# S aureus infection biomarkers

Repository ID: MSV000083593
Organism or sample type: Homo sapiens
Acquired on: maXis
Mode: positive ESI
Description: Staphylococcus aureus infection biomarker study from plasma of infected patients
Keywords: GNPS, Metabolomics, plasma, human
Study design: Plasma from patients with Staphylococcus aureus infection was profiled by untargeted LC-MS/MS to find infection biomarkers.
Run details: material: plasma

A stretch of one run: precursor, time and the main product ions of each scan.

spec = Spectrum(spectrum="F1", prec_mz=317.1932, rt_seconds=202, moz=np.array([134.9629, 142.0772, 147.9687, 186.9207, 188.0681, 189.0408, 207.0553, 218.0033, 233.0714, 315.1867, 315.6651, 317.1946]), ab=np.array([6, 4, 4, 4, 4, 6, 4, 4, 8, 4, 4, 100]))

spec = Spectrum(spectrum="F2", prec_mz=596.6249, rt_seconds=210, moz=np.array([110.0700, 127.0856, 143.1168, 145.0679, 147.0474, 155.0811, 185.0928, 209.1048, 213.0867, 214.0908, 263.1374, 264.1436, 280.1416, 310.1374, 312.1609, 350.1407, 352.1196, 372.1637, 381.2084, 421.1770, 464.2125, 492.2222]), ab=np.array([58, 42, 30, 13, 41, 39, 12, 9, 43, 10, 100, 16, 10, 13, 16, 14, 15, 8, 8, 12, 10, 20]))

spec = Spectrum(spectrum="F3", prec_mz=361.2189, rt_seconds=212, moz=np.array([93.0390, 174.0873, 189.0465, 199.0924, 207.0514, 226.0961, 233.0725, 251.0715, 277.0917, 321.1275, 359.1758, 361.2193]), ab=np.array([2, 1, 3, 2, 9, 1, 3, 3, 2, 2, 5, 100]))

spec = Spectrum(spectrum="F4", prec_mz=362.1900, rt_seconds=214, moz=np.array([196.0897, 207.0534, 233.0778, 251.0848, 265.1512, 339.2224]), ab=np.array([57, 74, 62, 100, 50, 55]))

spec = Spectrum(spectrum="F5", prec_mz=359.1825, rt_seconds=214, moz=np.array([137.0131, 148.8960, 161.0648, 162.0565, 163.0262, 174.0721, 181.0342, 185.0904, 189.0417, 207.0515, 233.0719, 251.0790, 252.0795, 257.1012, 277.0990, 321.1189, 347.1319]), ab=np.array([23, 22, 21, 20, 26, 22, 25, 29, 29, 72, 36, 100, 26, 21, 86, 21, 20]))

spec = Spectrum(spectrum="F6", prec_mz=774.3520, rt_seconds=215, moz=np.array([130.0467, 158.0429, 201.1278, 203.0704, 203.1411, 231.0601, 273.0701, 298.1380, 316.1554, 324.0854, 342.0991, 360.1035, 370.0865, 388.1027, 389.1046, 455.1827, 473.1955, 474.1817, 501.1808, 502.1860, 572.2214, 573.2254]), ab=np.array([7, 27, 7, 8, 14, 45, 51, 7, 11, 10, 8, 14, 8, 100, 19, 15, 36, 15, 74, 13, 38, 14]))

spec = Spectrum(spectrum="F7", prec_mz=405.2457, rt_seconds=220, moz=np.array([132.0449, 133.0462, 138.0598, 159.0512, 177.1128, 185.0376, 186.9371, 189.0439, 203.0272, 207.0543, 227.1052, 231.0771, 233.0667, 239.0776, 251.0798, 257.0950, 268.0797, 277.0915, 365.1544, 403.1785, 403.2310, 405.2451]), ab=np.array([4, 1, 2, 5, 3, 2, 1, 2, 2, 3, 1, 2, 4, 3, 2, 2, 2, 2, 2, 2, 5, 100]))

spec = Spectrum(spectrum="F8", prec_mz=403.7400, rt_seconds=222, moz=np.array([97.0239, 133.0847, 189.0104, 189.0383, 190.9994, 207.0532, 247.0925, 251.0812, 252.0857, 259.0854, 277.0960, 365.1579]), ab=np.array([30, 56, 29, 36, 34, 38, 29, 40, 30, 40, 100, 31]))

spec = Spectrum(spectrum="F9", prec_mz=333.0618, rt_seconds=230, moz=np.array([184.1172, 185.1004, 198.0751, 199.0856, 210.0950, 212.0968, 213.1012, 214.0757, 214.1110, 226.0717, 227.0662, 227.1193, 229.0874, 240.0875, 241.0977, 242.0981, 254.0989, 255.1122, 256.1133, 283.1076, 331.2018, 333.0613]), ab=np.array([4, 5, 6, 11, 4, 5, 23, 7, 4, 39, 9, 9, 8, 15, 100, 15, 5, 23, 8, 17, 4, 23]))

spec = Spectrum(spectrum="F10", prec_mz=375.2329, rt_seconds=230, moz=np.array([94.0631, 123.0666, 131.0085, 134.0488, 138.0885, 149.0704, 154.0852, 160.0792, 166.0862, 172.0746, 178.1116, 184.0991, 187.0817, 191.0780, 205.1000, 206.1007, 230.0404, 277.0883, 281.1003, 317.1011, 373.2234, 375.2349]), ab=np.array([5, 9, 4, 9, 4, 53, 5, 3, 32, 3, 4, 4, 3, 4, 4, 4, 7, 3, 4, 4, 5, 100]))

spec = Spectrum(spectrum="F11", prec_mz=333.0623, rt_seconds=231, moz=np.array([144.0657, 161.0753, 164.0960, 187.0877, 188.0910, 191.1203, 197.0737, 198.0749, 199.0864, 210.0876, 212.0953, 213.1026, 225.0701, 226.0738, 227.0783, 229.0980, 231.1060, 240.0879, 241.0965, 242.0988, 255.1131, 283.1047]), ab=np.array([6, 6, 5, 6, 5, 5, 9, 10, 6, 15, 29, 17, 7, 32, 14, 8, 5, 10, 100, 12, 34, 12]))

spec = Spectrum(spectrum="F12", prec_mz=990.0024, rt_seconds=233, moz=np.array([110.0716, 183.0775, 263.1399, 264.1434, 283.1411, 310.1407, 311.1341, 312.1472, 382.1764, 383.1815, 400.2082, 421.6867, 443.2022, 464.2200, 527.7429, 528.2417, 577.2728, 577.7758, 655.2938, 705.3413, 792.3566, 989.9915]), ab=np.array([26, 6, 100, 13, 17, 16, 25, 5, 11, 7, 6, 6, 11, 9, 9, 10, 7, 7, 9, 8, 7, 5]))
